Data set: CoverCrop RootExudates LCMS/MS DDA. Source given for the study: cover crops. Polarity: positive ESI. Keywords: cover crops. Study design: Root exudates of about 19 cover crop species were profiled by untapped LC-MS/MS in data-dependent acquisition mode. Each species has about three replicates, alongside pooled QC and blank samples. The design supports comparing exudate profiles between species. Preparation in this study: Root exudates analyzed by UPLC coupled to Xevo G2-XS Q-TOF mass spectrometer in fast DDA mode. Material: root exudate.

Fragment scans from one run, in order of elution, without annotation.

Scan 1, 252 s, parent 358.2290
m_z = [82.083,85.035,95.093,100.044,100.124,137.059,142.121,154.119,166.122,166.132,168.136,178.054,184.134,185.147,229.111,234.087,259.130,276.191,296.064,323.209,340.248,358.233]
intensity = [10,9,11,22,8,12,23,10,53,48,8,17,100,26,11,11,9,10,15,12,14,21]

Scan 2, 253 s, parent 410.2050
m_z = [83.087,100.046,112.112,114.093,122.066,179.156,193.130,237.052,249.159,263.102,263.118,267.101,293.177,294.100,306.126,307.102,311.099,326.211,328.138,346.168,392.221,393.233]
intensity = [9,6,100,7,5,7,7,8,7,20,10,7,6,7,6,10,13,10,8,6,73,12]

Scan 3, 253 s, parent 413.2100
m_z = [103.037,103.050,127.073,127.084,161.102,166.123,186.132,190.091,195.124,219.090,239.098,247.179,255.077,269.113,270.076,294.127,352.260,354.127,369.194,378.219,395.256,396.276]
intensity = [44,44,62,46,100,55,47,77,56,75,53,64,78,47,52,72,47,45,47,47,47,58]

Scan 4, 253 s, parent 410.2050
m_z = [93.058,112.113,121.104,136.058,144.073,215.002,217.032,223.087,237.132,261.100,263.100,287.111,297.158,306.168,369.193,392.224,392.243,392.255,393.180,393.225,402.730,410.210]
intensity = [5,100,9,6,8,6,12,8,8,11,15,6,9,6,6,68,13,6,8,9,6,14]

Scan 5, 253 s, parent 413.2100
m_z = [83.081,104.048,112.112,125.101,127.075,133.093,137.066,173.086,182.044,195.096,205.051,206.091,264.012,269.002,276.206,278.141,306.331,311.142,322.131,350.193,355.139,384.669]
intensity = [32,28,23,25,40,21,77,24,22,30,28,38,35,26,30,100,53,25,23,23,33,49]

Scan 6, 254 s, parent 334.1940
m_z = [112.041,112.080,120.089,134.062,139.070,141.114,147.091,175.122,176.111,177.113,179.031,206.114,207.131,212.158,215.054,275.185,275.194,290.155,293.145,316.223,317.211,318.209]
intensity = [5,3,4,3,3,8,6,3,3,3,3,6,5,3,9,10,11,3,4,3,100,15]

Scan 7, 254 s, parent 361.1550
m_z = [114.094,120.093,169.000,169.056,179.057,186.104,186.980,192.992,211.153,217.106,217.118,232.139,243.000,246.159,249.143,256.141,271.103,289.167,289.691,293.084,301.164,344.200]
intensity = [44,61,44,44,75,61,46,53,53,44,74,86,100,49,63,74,65,56,72,65,75,60]

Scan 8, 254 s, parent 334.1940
m_z = [99.052,105.066,128.085,135.075,142.086,149.106,167.066,175.078,210.151,215.054,234.116,247.204,252.122,260.038,263.073,275.117,275.190,281.128,286.186,317.207,317.223,318.217]
intensity = [5,4,4,4,4,3,3,4,6,19,4,5,5,4,4,4,15,3,4,100,22,14]

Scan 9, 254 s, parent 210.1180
m_z = [55.055,83.082,83.087,86.968,96.079,100.079,105.079,107.055,110.073,111.039,113.968,121.103,121.983,122.948,151.046,152.063,153.063,154.074,155.082,167.072,182.160,208.080]
intensity = [22,22,22,59,23,100,25,47,36,29,36,37,23,35,32,35,22,30,36,24,23,30]

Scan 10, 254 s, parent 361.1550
m_z = [167.044,176.101,182.035,195.034,221.088,223.098,235.063,235.109,238.111,240.133,243.058,260.164,261.939,271.154,275.110,280.152,298.135,301.161,318.144,339.091,343.294,345.194]
intensity = [45,37,44,31,38,31,59,34,29,30,44,30,29,29,30,34,47,92,100,54,45,43]

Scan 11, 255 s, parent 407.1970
m_z = [148.079,162.054,177.052,189.038,191.037,207.067,212.090,231.083,247.092,261.107,263.035,264.098,298.063,305.122,331.151,336.234,337.212,349.160,380.214,389.146,389.253,390.155]
intensity = [30,32,61,40,53,33,31,31,29,42,26,30,44,43,29,40,45,40,27,100,64,29]

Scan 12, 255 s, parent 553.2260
m_z = [133.070,240.092,242.134,285.040,336.133,342.119,344.158,350.909,351.255,364.204,395.108,404.143,434.146,437.238,489.218,495.248,508.089,510.209,532.779,533.343,536.317,553.227]
intensity = [21,18,21,21,18,15,15,15,15,15,31,37,27,25,16,16,18,33,15,40,18,100]

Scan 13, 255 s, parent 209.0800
m_z = [84.961,98.095,106.065,107.089,121.959,122.033,122.961,140.961,141.069,151.033,151.111,152.066,167.071,167.112,168.067,168.075,181.089,182.103,193.070,194.085,194.092,195.105]
intensity = [88,16,23,22,20,22,17,17,24,43,19,27,100,14,17,38,16,16,18,47,24,22]

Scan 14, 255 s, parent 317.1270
m_z = [83.088,112.113,146.091,160.079,168.065,186.100,186.971,188.998,189.014,191.109,201.121,204.981,215.871,218.122,219.109,255.207,259.154,260.141,272.163,272.208,299.028,300.205]
intensity = [14,28,13,16,29,19,15,17,20,16,17,17,14,14,13,13,100,15,16,16,13,13]

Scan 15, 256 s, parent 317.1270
m_z = [112.116,130.074,132.073,135.913,145.084,149.021,149.034,158.094,161.011,172.079,187.009,193.009,212.172,227.154,237.003,238.191,244.122,244.138,257.145,259.162,268.146,289.100]
intensity = [48,33,25,23,28,100,44,24,38,52,26,40,48,29,50,29,53,30,25,30,31,43]

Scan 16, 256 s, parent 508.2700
m_z = [114.091,120.080,130.041,146.085,154.050,207.957,208.065,223.182,267.154,278.120,279.043,300.998,315.083,340.140,343.840,347.080,394.146,408.074,419.235,428.769,429.681,490.277]
intensity = [44,75,44,71,42,53,56,54,63,46,44,54,42,51,56,46,51,46,68,58,100,76]

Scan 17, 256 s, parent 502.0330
m_z = [149.022,149.030,150.032,242.005,269.999,271.014,279.984,295.979,297.991,313.985,323.969,324.986,339.163,341.975,341.989,357.027,357.041,385.969,385.985,386.977,386.996,467.232]
intensity = [16,11,9,28,27,7,20,32,13,13,11,7,7,20,37,23,9,100,63,14,9,9]

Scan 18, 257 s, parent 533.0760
m_z = [129.068,163.154,188.986,204.982,205.997,232.969,232.983,263.016,263.027,269.052,309.017,309.033,352.998,354.007,357.017,371.009,411.032,411.044,412.037,412.061,429.047,430.059]
intensity = [4,4,4,51,7,9,5,5,13,6,4,19,41,6,4,6,10,19,4,4,100,33]

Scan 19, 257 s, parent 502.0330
m_z = [142.945,149.018,149.027,182.131,223.988,226.014,251.989,256.054,269.991,279.987,295.985,313.995,323.968,341.980,357.018,357.028,365.730,368.970,385.974,386.970,386.985,485.222]
intensity = [6,7,15,6,5,9,32,7,8,18,7,7,12,25,9,15,7,8,100,8,11,6]

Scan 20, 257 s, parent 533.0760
m_z = [149.115,194.141,204.982,232.975,232.991,260.106,263.013,263.023,309.024,309.043,352.997,357.022,371.008,411.032,411.050,412.038,429.051,430.040,430.057,430.165,480.154,507.307]
intensity = [4,5,80,9,5,4,5,8,8,7,71,4,6,14,6,4,100,7,20,4,5,4]

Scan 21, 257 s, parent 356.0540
m_z = [96.083,100.119,112.116,114.090,140.114,149.025,155.130,155.988,161.001,168.001,204.980,205.988,207.066,210.996,222.998,240.194,258.175,264.740,283.134,338.161,353.000,353.009]
intensity = [11,7,11,40,7,64,14,8,7,10,100,8,8,7,9,20,9,12,7,9,18,7]

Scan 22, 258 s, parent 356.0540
m_z = [100.079,114.090,114.098,133.089,149.022,149.030,150.028,158.120,167.035,183.042,184.143,196.173,204.971,204.984,207.066,212.194,234.104,240.195,241.198,298.138,352.996,353.006]
intensity = [11,34,20,11,65,42,11,17,9,9,9,17,19,100,13,12,10,51,12,9,21,12]

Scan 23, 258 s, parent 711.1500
m_z = [101.030,352.995,353.007,365.029,371.014,371.029,429.017,429.053,430.052,430.066,439.742,447.076,487.083,487.101,488.090,492.194,568.294,647.282,648.050,680.151,694.498,698.244]
intensity = [3,3,2,4,2,3,3,100,30,7,3,2,19,14,6,6,3,2,6,4,3,4]

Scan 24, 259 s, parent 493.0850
m_z = [124.092,127.072,149.025,223.071,224.053,269.041,270.039,293.153,357.021,358.019,359.013,365.150,370.333,390.992,405.113,412.303,414.217,415.060,415.072,474.278,475.129,476.185]
intensity = [3,3,15,3,4,100,3,4,51,7,3,3,3,3,3,3,3,3,3,3,7,3]

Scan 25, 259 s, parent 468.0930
m_z = [121.023,149.024,150.033,151.026,167.033,167.040,204.982,205.981,206.030,207.065,235.044,242.007,252.991,263.012,306.178,353.002,354.010,385.970,385.985,429.052,430.054,451.247]
intensity = [7,100,13,6,27,10,63,5,10,34,16,10,6,6,8,30,5,32,8,93,10,6]

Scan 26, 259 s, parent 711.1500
m_z = [204.984,401.166,416.092,429.053,430.061,430.075,447.154,450.248,480.489,487.091,487.106,488.278,492.960,566.141,578.415,581.413,603.407,622.322,649.401,649.423,651.227,702.803]
intensity = [4,3,3,100,11,11,4,3,3,28,11,6,3,9,3,3,6,6,3,7,7,4]

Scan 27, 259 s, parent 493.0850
m_z = [114.055,179.076,185.080,207.067,211.001,219.996,234.059,249.729,253.064,262.084,269.041,286.084,315.069,320.150,343.168,347.188,355.108,357.018,358.027,359.167,392.225,475.220]
intensity = [5,7,7,16,13,6,6,5,8,7,100,7,8,5,6,8,7,30,9,6,8,8]

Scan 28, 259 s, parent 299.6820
m_z = [95.090,96.083,100.114,110.062,110.068,111.050,114.091,148.119,154.133,182.158,203.948,212.219,213.196,219.121,226.162,229.133,239.176,240.129,278.997,282.211,284.135,295.240]
intensity = [34,12,20,10,10,12,100,13,13,9,10,11,17,10,13,9,12,14,13,9,13,11]

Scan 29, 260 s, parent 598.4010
m_z = [209.167,227.178,228.165,241.153,244.209,311.184,323.238,340.259,341.245,358.271,359.279,416.233,426.965,453.346,454.328,467.331,498.165,580.392,580.416,581.384,581.412,582.421]
intensity = [26,15,18,20,13,39,23,23,76,30,13,15,17,27,71,37,22,29,100,45,41,23]

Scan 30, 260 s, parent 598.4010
m_z = [114.090,228.156,245.190,263.031,311.184,337.229,341.239,342.252,342.263,357.286,358.271,450.318,454.325,454.361,455.340,468.300,471.372,497.572,564.377,564.394,580.412,581.404]
intensity = [43,17,21,19,100,19,30,18,21,24,18,33,93,22,29,18,19,19,20,19,100,55]

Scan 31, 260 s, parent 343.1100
m_z = [89.061,112.116,121.031,122.072,142.159,149.021,149.030,150.027,163.132,176.968,196.082,197.031,209.059,216.964,220.949,220.958,221.958,241.103,272.121,302.091,304.952,326.152]
intensity = [6,5,5,4,5,100,57,15,4,9,3,3,5,7,17,36,4,6,4,4,4,3]

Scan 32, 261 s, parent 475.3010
m_z = [116.072,140.075,154.102,156.075,169.024,181.089,187.021,211.120,218.060,268.210,297.987,318.228,338.933,359.030,361.218,376.997,416.096,416.191,426.734,446.239,457.038,457.199]
intensity = [36,36,32,30,53,32,34,32,31,34,32,35,42,35,36,35,34,34,47,34,41,100]

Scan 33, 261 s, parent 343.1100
m_z = [89.059,89.069,100.111,121.031,148.820,149.023,150.026,176.965,186.148,193.064,201.130,217.967,217.993,219.945,220.928,220.953,235.048,261.955,261.979,274.182,283.111,297.101]
intensity = [5,7,4,9,4,100,8,21,4,8,5,12,18,5,5,80,6,7,5,5,5,4]

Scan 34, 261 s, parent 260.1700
m_z = [82.986,83.084,97.038,97.043,109.067,120.075,130.067,136.940,142.069,147.058,158.103,161.074,162.134,171.118,175.065,179.081,186.108,215.168,229.180,243.147,243.192,243.202]
intensity = [46,86,59,91,52,31,51,28,29,50,33,61,29,37,70,70,44,28,64,44,50,100]

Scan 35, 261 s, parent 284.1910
m_z = [79.055,81.069,81.074,83.085,84.046,93.070,93.075,107.087,121.103,123.079,131.083,131.090,138.129,139.115,148.109,148.118,166.123,167.108,167.126,184.133,185.136,204.983]
intensity = [5,3,3,3,5,6,3,2,10,2,3,2,13,4,5,4,79,6,7,100,6,8]

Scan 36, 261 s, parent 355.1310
m_z = [99.046,114.092,141.117,155.114,155.134,167.036,182.155,204.980,204.990,209.164,210.155,212.174,226.194,268.137,274.171,293.192,297.126,297.141,298.124,337.160,337.179,338.163]
intensity = [17,46,14,13,18,28,17,17,38,13,14,14,15,22,15,15,45,47,14,100,32,19]

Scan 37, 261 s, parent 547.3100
m_z = [89.061,112.112,128.014,133.084,133.091,161.087,175.100,177.115,196.066,265.175,268.100,275.247,348.110,358.692,373.051,385.970,404.005,421.089,431.184,443.100,475.810,547.309]
intensity = [100,5,4,65,49,4,3,39,4,7,4,7,8,5,3,19,5,4,6,3,4,31]

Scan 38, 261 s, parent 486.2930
m_z = [114.088,114.093,115.087,204.980,210.146,224.137,227.175,228.162,229.167,245.188,323.232,337.207,337.219,338.219,340.256,341.245,353.092,355.225,358.266,389.105,468.287,468.302]
intensity = [16,12,9,13,19,9,10,75,17,26,12,11,9,14,9,100,12,16,13,9,11,11]

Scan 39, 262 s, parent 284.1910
m_z = [79.055,81.071,83.087,93.071,121.104,131.086,138.124,138.130,139.113,148.114,149.097,166.123,167.108,167.127,184.133,185.135,185.146,202.147,204.982]
intensity = [3,5,3,5,8,4,6,15,2,10,3,73,7,8,100,4,3,5,4]

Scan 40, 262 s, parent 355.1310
m_z = [98.982,114.088,114.095,148.121,150.093,167.039,168.124,173.137,179.066,183.143,204.980,204.990,211.156,253.144,254.875,256.145,297.133,312.187,315.115,337.161,337.181,338.166]
intensity = [18,11,12,21,13,19,11,11,11,10,30,23,24,18,19,11,40,17,13,100,33,24]

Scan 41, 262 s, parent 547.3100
m_z = [87.042,87.052,89.061,99.044,133.088,134.088,157.104,166.068,177.102,177.116,258.923,260.151,285.195,302.107,327.211,358.145,385.954,385.969,386.981,449.204,475.312,529.301]
intensity = [5,8,73,19,100,6,5,4,7,4,8,5,5,10,8,5,6,17,8,6,8,6]

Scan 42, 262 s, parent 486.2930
m_z = [114.091,114.098,149.020,182.153,210.149,213.005,223.145,223.154,228.164,233.998,242.140,263.021,286.031,323.236,337.215,341.234,341.244,342.248,358.286,429.050,468.294,468.308]
intensity = [68,18,14,10,45,10,12,14,100,10,14,25,9,35,22,20,47,19,16,18,11,35]

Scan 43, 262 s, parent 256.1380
m_z = [171.106,175.086,184.104,184.113,198.129,199.136,200.141,211.116]
intensity = [4,3,5,21,57,100,8,2]

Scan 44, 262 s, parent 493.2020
m_z = [149.016,149.027,203.118,210.994,211.012,261.131,265.117,269.041,270.045,281.153,305.165,306.176,336.222,357.024,359.006,359.022,395.228,413.134,417.056,422.815,435.223,475.198]
intensity = [4,20,8,8,5,4,3,100,18,4,8,4,4,9,12,16,4,7,4,6,4,3]

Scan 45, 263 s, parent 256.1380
m_z = [175.090,184.115,198.128,199.136,200.139]
intensity = [4,16,48,100,9]

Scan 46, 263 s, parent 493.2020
m_z = [127.083,149.026,150.030,207.063,217.119,250.077,269.042,270.047,305.159,336.228,336.245,357.014,357.026,358.015,359.011,359.025,359.225,360.019,412.066,420.157,435.208,476.303]
intensity = [5,14,6,6,5,3,100,21,6,4,3,11,13,6,14,8,4,5,5,3,4,3]

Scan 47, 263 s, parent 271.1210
m_z = [93.070,97.068,110.989,118.061,119.043,143.007,145.022,148.090,149.020,149.075,169.073,176.215,185.119,188.091,193.067,193.105,202.091,226.129,229.133,232.022,243.131,254.213]
intensity = [41,65,45,41,51,65,61,82,47,76,86,49,47,100,59,51,45,82,55,63,49,51]

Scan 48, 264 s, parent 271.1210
m_z = [69.034,98.056,121.067,124.081,134.095,136.037,149.096,152.061,153.074,154.979,159.104,165.073,172.114,189.006,190.017,191.012,193.080,196.000,202.004,209.120,226.119,254.037]
intensity = [42,42,100,40,42,57,62,40,67,50,73,40,42,43,52,100,57,55,52,77,55,43]

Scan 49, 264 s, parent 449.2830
m_z = [106.075,112.117,124.073,161.023,185.046,196.172,211.081,239.130,279.969,281.151,289.123,321.212,344.166,350.241,391.094,391.201,405.179,407.291,431.233]
intensity = [50,95,38,37,41,30,44,38,32,32,33,38,36,44,32,100,44,33,40]

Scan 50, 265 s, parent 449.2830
m_z = [112.110,185.043,227.193,261.111,289.138,293.112,303.168,389.157,391.183,391.200,405.219,406.248,432.213]
intensity = [44,35,33,41,31,36,48,58,73,100,32,62,33]

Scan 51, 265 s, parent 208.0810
m_z = [84.960,120.082,121.037,128.061,152.063,152.074,165.066,165.076,165.084,166.076,166.086,180.080,191.077,192.077,192.087,193.089,194.093,206.092]
intensity = [100,4,5,5,13,3,9,11,11,5,3,4,10,4,12,66,4,5]

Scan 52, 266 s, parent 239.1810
m_z = [83.082,83.091,95.068,98.100,100.112,100.119,109.982,112.101,112.114,113.120,132.053,152.063,157.132,157.142,157.989,165.072,182.089,196.188,204.115,209.101,210.129,227.000]
intensity = [19,8,5,5,62,15,6,13,100,9,5,5,47,38,6,8,7,6,8,8,5,5]

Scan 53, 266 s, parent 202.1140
m_z = [71.052,81.070,81.076,82.076,93.073,118.071,119.057,120.974,122.000,128.066,129.067,141.073,148.116,155.093,159.038,159.093,160.107,170.115,174.118,174.129,180.077,187.115]
intensity = [82,100,49,57,41,32,41,48,33,56,33,61,40,62,33,38,34,58,46,69,33,38]

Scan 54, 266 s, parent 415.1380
m_z = [121.057,131.076,133.093,138.134,141.097,154.033,175.046,193.073,209.043,209.056,227.059,228.067,266.234,268.156,278.095,287.023,297.156,302.191,343.141,355.234,379.175,399.154]
intensity = [3,5,5,3,4,4,3,3,20,5,100,9,3,4,7,5,11,3,4,3,4,4]

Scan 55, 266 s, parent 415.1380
m_z = [99.091,116.076,135.114,137.075,140.146,155.991,160.085,195.128,208.146,209.044,210.066,211.114,213.123,223.149,227.059,227.075,269.104,302.103,314.163,335.260,374.181,399.127]
intensity = [9,9,7,6,12,8,6,10,10,22,8,7,6,7,100,20,8,7,6,6,17,15]

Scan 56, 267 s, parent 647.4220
m_z = [89.056,89.066,99.047,127.048,133.081,133.093,155.074,177.111,221.137,239.149,287.159,296.040,365.731,394.209,463.269,495.113,523.259,563.781,587.308,590.408,604.315,631.351]
intensity = [33,24,25,29,33,30,23,51,33,22,33,16,19,16,15,19,15,15,23,23,16,100]

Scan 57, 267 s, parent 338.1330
m_z = [100.114,112.115,127.075,155.055,162.093,166.090,170.085,175.079,176.992,179.115,183.010,209.161,223.089,224.108,234.084,240.087,246.200,251.111,252.104,278.106,320.218,321.217]
intensity = [60,99,62,41,90,100,45,45,51,44,53,54,80,65,42,65,62,57,66,53,59,68]

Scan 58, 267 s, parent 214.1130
m_z = [68.045,80.056,83.086,83.097,86.062,95.049,97.005,97.029,112.032,114.054,114.088,121.022,121.029,121.034,122.037,124.123,131.933,154.160,155.957,168.140,170.096,198.035]
intensity = [7,4,5,4,100,6,4,20,14,28,6,9,19,6,4,7,5,4,4,25,6,5]

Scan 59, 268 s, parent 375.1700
m_z = [183.092,199.088,199.132,212.089,227.149,261.091,261.142,265.147,275.067,277.136,278.164,284.162,285.131,289.115,294.164,317.160,329.165,332.142,333.201,357.149,358.113,375.166]
intensity = [22,18,18,18,16,19,22,33,17,20,18,28,27,18,23,27,27,25,25,20,31,100]

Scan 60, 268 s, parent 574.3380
m_z = [209.091,244.069,247.057,315.982,316.084,363.063,369.257,386.152,399.127,406.157,411.022,416.021,438.057,468.001,472.196,478.168,530.237,530.260,531.508,535.129,537.235,556.231]
intensity = [43,49,41,64,66,57,51,40,57,100,68,53,57,45,81,47,47,45,41,45,49,51]
